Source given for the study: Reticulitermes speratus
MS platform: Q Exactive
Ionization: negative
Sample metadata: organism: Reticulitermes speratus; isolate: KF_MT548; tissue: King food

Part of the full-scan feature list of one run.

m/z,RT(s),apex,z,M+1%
539.8273,800,9.7e3,-,-
379.8416,800,9.7e3,-,-
483.7968,800,9.6e3,-,-
519.7818,800,9.4e3,-,-
650.7388,800,9.0e3,-,-
307.8916,800,8.6e3,-,-
250.9088,800,8.2e3,-,-
371.0064,800,8.1e3,-,-
311.2246,800,8.1e3,-,-
576.7680,800,8.0e3,-,-
248.9230,802,8.7e3,-,-
349.9068,802,8.1e3,-,-
475.8523,803,8.5e3,-,-
371.0966,807,1.1e4,-,-
518.8349,810,9.0e3,-,-
498.7885,814,6.9e4,-,-
416.8492,814,3.7e4,-,-
432.8231,814,3.3e4,1,41
353.8580,814,2.5e4,-,-
351.8700,814,2.5e4,-,-
650.7346,814,2.4e4,-,-
568.7743,814,1.6e4,-,-
493.8228,814,1.3e4,-,-
591.7658,814,1.2e4,-,-
572.7942,814,1.0e4,-,-
543.7679,814,9.7e3,-,-
389.8762,814,8.7e3,-,-
381.8626,814,8.2e3,-,-
482.7926,816,3.4e4,1,32
308.8660,816,2.8e4,-,-
386.8438,816,2.6e4,-,-
618.7698,816,1.5e4,-,-
481.7960,816,9.0e3,-,-
340.8376,818,2.7e4,-,-
566.3507,819,4.2e4,1,34
580.3430,819,1.5e4,-,-
489.8131,819,1.0e4,-,-
634.7433,819,8.9e3,-,-
604.7428,820,8.2e3,-,-
348.8613,822,7.4e4,-,-
507.8016,822,7.3e4,-,-
509.8000,822,4.0e4,-,-
496.7926,822,2.0e4,-,-
369.8458,822,8.3e3,-,-
392.8368,826,1.0e4,-,-
265.1494,831,8.3e3,-,-
371.3189,835,8.4e3,-,-
301.2401,837,1.7e4,-,-
257.2134,840,2.3e4,-,-
276.9084,840,8.1e3,-,-
341.0509,842,6.0e4,-,-
479.1703,842,2.9e4,-,-
453.8240,842,2.1e4,-,-
310.8591,842,2.1e4,-,-
419.9877,842,1.6e4,-,-
271.0086,842,1.2e4,-,-
298.1579,842,1.1e4,-,-
395.1324,842,1.0e4,-,-
602.7967,842,9.9e3,-,-
332.8509,842,9.9e3,-,-
281.0044,842,9.7e3,-,-
359.8562,842,9.5e3,-,-
496.1607,842,9.3e3,-,-
253.9564,842,8.9e3,-,-
506.8038,842,8.4e3,-,-
404.8679,851,8.0e3,-,-
478.2971,852,6.4e4,1,24
475.8523,853,8.4e3,-,-
236.9302,856,2.6e4,-,-
313.2403,856,9.3e3,-,-
478.8195,856,8.7e3,-,-
390.8731,858,5.7e4,-,-
507.8016,858,5.5e4,1,33
465.7898,858,2.1e4,-,-
496.7925,858,2.1e4,-,-
353.8579,858,1.3e4,-,-
320.8666,858,1.1e4,-,-
483.7984,858,9.1e3,-,-
521.8147,858,8.8e3,-,-
503.7873,858,8.6e3,-,-
374.8978,863,1.3e4,-,-
321.2123,865,4.7e4,-,-
653.3071,868,1.0e4,-,-
336.8811,868,9.5e3,-,-
624.7889,871,8.8e3,-,-
566.3502,873,1.8e4,-,-
433.1644,874,2.6e4,-,-
518.8348,874,9.2e3,-,-
551.7832,882,9.0e3,-,-
502.7843,884,5.1e4,-,-
539.7906,884,4.8e4,-,-
507.8023,884,3.9e4,-,-
275.9076,884,3.7e4,-,-
509.8002,884,3.7e4,-,-
288.9380,884,3.6e4,-,-
371.3190,884,2.9e4,-,-
221.0253,884,2.7e4,-,-
353.8576,884,2.4e4,-,-
484.7930,884,2.1e4,-,-
274.8605,884,2.1e4,-,-
405.8672,884,1.7e4,-,-
313.1663,884,1.6e4,-,-
434.8959,884,1.6e4,-,-
328.9862,884,1.3e4,-,-
259.9208,884,1.3e4,-,-
391.8743,884,1.2e4,-,-
255.1249,884,1.0e4,-,-
482.7930,886,2.3e4,-,-
308.8659,886,1.8e4,-,-
634.7426,886,1.6e4,-,-
433.8304,886,1.1e4,-,-
473.2858,889,5.9e4,1,29
301.2400,893,8.7e3,-,-
469.7838,894,6.9e4,-,-
511.7960,894,6.0e4,-,-
465.7894,894,2.9e4,-,-
529.8067,894,2.7e4,-,-
271.2296,894,1.1e4,-,-
385.2984,901,2.0e4,-,-
489.2806,901,1.6e4,-,-
478.2970,902,1.7e4,-,-
257.9556,904,9.2e3,-,-
369.8722,910,1.1e4,-,-
379.1584,910,9.5e3,-,-
369.8624,910,8.0e3,-,-
350.8600,911,8.0e4,-,-
503.7868,911,5.2e4,-,-
504.7844,911,5.0e4,-,-
416.8491,911,4.4e4,-,-
363.8786,911,3.9e4,-,-
432.8231,911,3.8e4,-,-
274.8604,911,3.3e4,-,-
537.7906,911,3.2e4,-,-
338.8762,911,3.1e4,-,-
290.8554,911,3.0e4,-,-
379.8660,911,2.7e4,-,-
351.8699,911,2.7e4,-,-
494.7933,911,2.7e4,-,-
584.7497,911,2.1e4,-,-
650.7358,911,1.9e4,-,-
453.8092,911,1.8e4,-,-
575.7907,911,1.3e4,-,-
521.8145,911,1.3e4,-,-
464.8047,911,1.2e4,-,-
418.8477,911,1.1e4,-,-
381.8618,911,1.0e4,-,-
592.7420,911,1.0e4,-,-
392.8718,911,9.0e3,-,-
443.8334,913,3.4e4,-,-
466.8195,913,3.3e4,-,-
556.7990,913,3.3e4,-,-
537.7519,913,2.9e4,-,-
304.9095,913,2.9e4,-,-
340.8376,913,2.7e4,-,-
482.7927,913,2.7e4,-,-
308.8665,913,2.6e4,-,-
386.8438,913,2.6e4,-,-
534.8083,913,2.1e4,-,-
484.7932,913,2.1e4,-,-
506.2920,913,2.0e4,-,-
572.7734,913,1.7e4,-,-
424.8000,913,1.6e4,-,-
359.8712,913,1.6e4,-,-
550.7824,913,1.5e4,-,-
589.7669,913,1.5e4,-,-
605.7397,913,1.2e4,-,-
486.8161,913,1.0e4,-,-
573.7923,913,9.9e3,-,-
522.7797,913,9.9e3,-,-
478.7815,913,8.3e3,-,-
348.8359,913,8.3e3,-,-
376.8479,913,8.1e3,-,-
461.8084,916,1.5e4,-,-
341.2715,917,2.4e4,-,-
261.8523,917,9.5e3,-,-
371.3191,919,2.3e4,-,-
342.8268,921,8.6e3,-,-
501.8190,921,8.0e3,-,-
458.8620,924,9.5e3,-,-
378.9198,925,9.2e3,-,-
341.1163,927,4.1e4,-,-
634.7428,927,1.4e4,-,-
588.7685,927,1.1e4,-,-
452.7931,929,8.1e3,-,-
498.1957,939,1.9e4,-,-
524.8517,939,8.6e3,-,-
381.8632,939,8.6e3,-,-
251.1494,944,9.5e3,-,-
608.8144,947,8.5e3,-,-
469.7835,948,3.5e4,-,-
511.7960,948,3.3e4,-,-
509.8004,959,7.1e4,-,-
390.8732,959,6.3e4,-,-
507.8019,959,6.2e4,-,-
350.8601,959,4.6e4,-,-
353.8579,959,2.6e4,-,-
494.7932,959,1.3e4,-,-
361.0126,959,1.0e4,-,-
568.7755,959,1.0e4,-,-
340.8378,961,1.9e4,-,-
371.3191,964,2.6e4,-,-
618.7700,964,1.0e4,-,-
439.8171,965,8.6e3,-,-
564.3485,971,2.1e4,-,-
393.1744,972,1.1e4,-,-
456.8642,973,2.7e4,1,21
467.8439,973,9.1e3,-,-
640.7620,975,9.9e3,-,-
496.1607,975,8.8e3,-,-
486.8158,975,7.9e3,-,-
478.7815,978,8.4e3,-,-
482.7928,979,1.5e4,-,-
624.7881,979,9.7e3,-,-
703.2681,979,8.8e3,-,-
395.2804,982,4.7e4,1,23
427.2177,982,2.8e4,-,-
457.2518,982,2.0e4,-,-
479.2422,982,1.6e4,-,-
540.2046,982,1.1e4,-,-
472.2157,984,6.2e4,1,35
411.2546,984,5.6e4,1,24
517.8358,984,1.5e4,-,-
475.2250,984,1.2e4,-,-
541.2120,984,9.3e3,-,-
556.1783,984,8.4e3,-,-
328.9860,984,8.2e3,-,-
507.8015,986,4.2e4,-,-
539.7899,986,3.4e4,-,-
509.8011,986,3.0e4,-,-
339.2171,986,2.6e4,-,-
465.7894,986,2.3e4,-,-
355.1915,986,2.1e4,-,-
416.1529,986,1.4e4,-,-
363.9578,986,8.9e3,-,-
372.9032,988,1.1e4,-,-
795.2791,995,3.3e4,-,-
733.2629,995,1.8e4,-,-
537.7870,995,8.9e3,-,-
416.8857,995,8.7e3,-,-
671.2726,998,2.9e4,-,-
767.2477,998,2.6e4,1,30
425.9926,1002,8.2e3,-,-
498.7887,1004,7.6e4,-,-
507.8010,1004,6.0e4,-,-
509.8002,1004,5.7e4,-,-
232.9321,1004,5.0e4,-,-
465.7894,1004,4.9e4,-,-
432.8226,1004,4.1e4,-,-
496.7927,1004,4.1e4,-,-
346.8659,1004,3.7e4,-,-
351.8699,1004,2.6e4,-,-
338.8760,1004,2.4e4,-,-
229.9379,1004,2.1e4,-,-
366.8714,1004,2.0e4,-,-
251.9834,1004,1.9e4,-,-
261.8520,1004,1.8e4,-,-
274.8602,1004,1.5e4,-,-
521.8136,1004,9.7e3,-,-
241.9473,1004,9.4e3,-,-
312.8561,1004,8.0e3,-,-
313.2403,1010,8.5e3,-,-
489.8301,1011,1.2e4,-,-
416.8493,1015,8.0e4,-,-
505.8049,1015,6.5e4,-,-
338.8763,1015,6.0e4,-,-
356.8326,1015,5.5e4,-,-
379.8657,1015,5.1e4,-,-
344.8670,1015,4.2e4,-,-
351.8704,1015,4.0e4,-,-
323.9988,1015,3.8e4,-,-
360.8833,1015,3.5e4,-,-
475.8135,1015,3.4e4,-,-
453.8092,1015,3.3e4,-,-
482.8144,1015,3.3e4,-,-
262.8597,1015,2.9e4,-,-
584.7497,1015,2.6e4,-,-
361.8921,1015,2.6e4,-,-
381.8614,1015,2.4e4,-,-
566.7771,1015,2.2e4,-,-
434.8218,1015,2.1e4,-,-
582.7499,1015,1.9e4,-,-
412.8547,1015,1.8e4,-,-
434.8963,1015,1.8e4,-,-
493.8228,1015,1.7e4,-,-
450.8697,1015,1.6e4,-,-
464.8037,1015,1.5e4,-,-
428.8284,1015,1.4e4,-,-
445.8533,1015,1.4e4,-,-
317.8820,1015,1.3e4,-,-
418.8476,1015,1.3e4,-,-
336.8810,1015,1.2e4,-,-
342.8268,1015,1.1e4,-,-
550.7588,1015,1.1e4,-,-
543.7693,1015,9.4e3,-,-
260.9980,1015,9.1e3,-,-
593.7635,1015,8.5e3,-,-
355.1019,1015,8.0e3,-,-
439.8909,1017,8.1e3,-,-
618.7696,1018,1.2e4,1,41
328.8866,1018,9.4e3,-,-
482.7928,1020,2.2e4,-,-
350.9132,1020,1.5e4,-,-
373.8506,1020,9.0e3,-,-
453.7901,1020,8.6e3,-,-
573.7928,1020,8.6e3,-,-
507.8009,1024,8.4e4,-,-
350.8599,1024,7.6e4,-,-
509.8001,1024,5.6e4,-,-
379.8657,1024,4.0e4,-,-
290.8552,1024,2.5e4,-,-
459.8423,1030,1.2e4,-,-
467.8214,1030,8.1e3,-,-
512.7974,1033,6.0e4,-,-
509.8000,1033,5.3e4,-,-
520.7800,1034,1.9e4,-,-
264.0314,1034,1.6e4,-,-
601.7978,1034,1.5e4,-,-
362.8665,1034,1.3e4,-,-
262.8592,1034,1.3e4,-,-
624.7879,1034,1.1e4,-,-
538.7525,1034,1.1e4,-,-
259.9205,1034,9.3e3,-,-
594.7650,1034,8.4e3,-,-
416.8124,1034,8.0e3,-,-
404.8494,1036,5.5e4,1,35
472.8376,1036,5.4e4,1,34
340.8376,1036,2.0e4,-,-
326.8317,1036,1.9e4,-,-
537.7516,1036,1.7e4,-,-
475.7820,1036,1.5e4,-,-
478.7814,1036,8.6e3,-,-
433.8313,1036,8.4e3,-,-
536.8088,1036,8.3e3,-,-
576.7701,1036,8.0e3,-,-
488.8113,1038,7.2e4,1,15
274.8913,1038,7.2e4,-,-
304.9093,1038,4.7e4,-,-
482.7921,1038,3.4e4,-,-
334.8654,1038,3.3e4,-,-
466.8196,1038,2.9e4,-,-
308.8655,1038,2.3e4,-,-
420.8231,1038,2.1e4,-,-
572.7732,1038,1.8e4,-,-
424.8002,1038,1.6e4,-,-
297.8287,1038,1.5e4,-,-
550.7827,1038,1.2e4,-,-
634.7432,1038,1.2e4,-,-
321.9085,1038,8.6e3,-,-
509.7997,1039,8.4e4,-,-
494.7927,1039,7.2e4,-,-
340.8553,1039,6.5e4,-,-
236.9303,1039,6.1e4,-,-
379.8657,1039,6.0e4,-,-
311.8537,1039,5.1e4,-,-
342.8563,1039,5.1e4,-,-
455.7891,1039,4.1e4,-,-
503.7856,1039,3.9e4,-,-
229.9379,1039,3.7e4,-,-
237.9311,1039,3.1e4,-,-
361.8917,1039,2.6e4,-,-
484.7929,1039,2.4e4,-,-
381.8615,1039,2.4e4,-,-
347.8741,1039,2.4e4,-,-
540.8256,1039,2.2e4,-,-
320.8663,1039,2.2e4,-,-
417.8574,1039,2.1e4,-,-
453.7906,1039,1.8e4,-,-
355.8510,1039,1.8e4,-,-
457.7856,1039,1.4e4,-,-
480.8561,1039,1.3e4,-,-
233.9367,1039,1.2e4,-,-
378.9834,1039,1.2e4,-,-
452.7932,1039,1.1e4,-,-
369.8619,1039,1.1e4,-,-
401.8551,1039,9.4e3,-,-
339.8599,1039,9.2e3,-,-
355.2876,1041,3.1e4,-,-
336.8806,1041,8.1e3,-,-
469.7984,1043,1.3e4,-,-
384.0567,1046,1.0e4,-,-
627.4164,1054,9.2e3,-,-
395.1324,1054,8.0e3,-,-
533.8099,1060,2.1e4,-,-
581.1441,1060,9.5e3,-,-
239.0606,1060,8.7e3,-,-
343.8957,1065,1.4e4,-,-
474.1954,1066,1.4e4,-,-
634.7434,1072,9.8e3,-,-
511.8214,1079,1.1e4,-,-
400.8379,1087,8.1e3,-,-
342.1198,1089,1.1e4,-,-
501.8608,1089,8.2e3,-,-
370.0046,1090,8.0e4,-,-
416.8488,1090,7.9e4,-,-
432.8230,1090,7.8e4,-,-
381.8612,1090,6.7e4,-,-
306.8609,1090,6.3e4,-,-
290.8553,1090,6.0e4,-,-
366.8716,1090,5.9e4,-,-
229.9379,1090,5.5e4,-,-
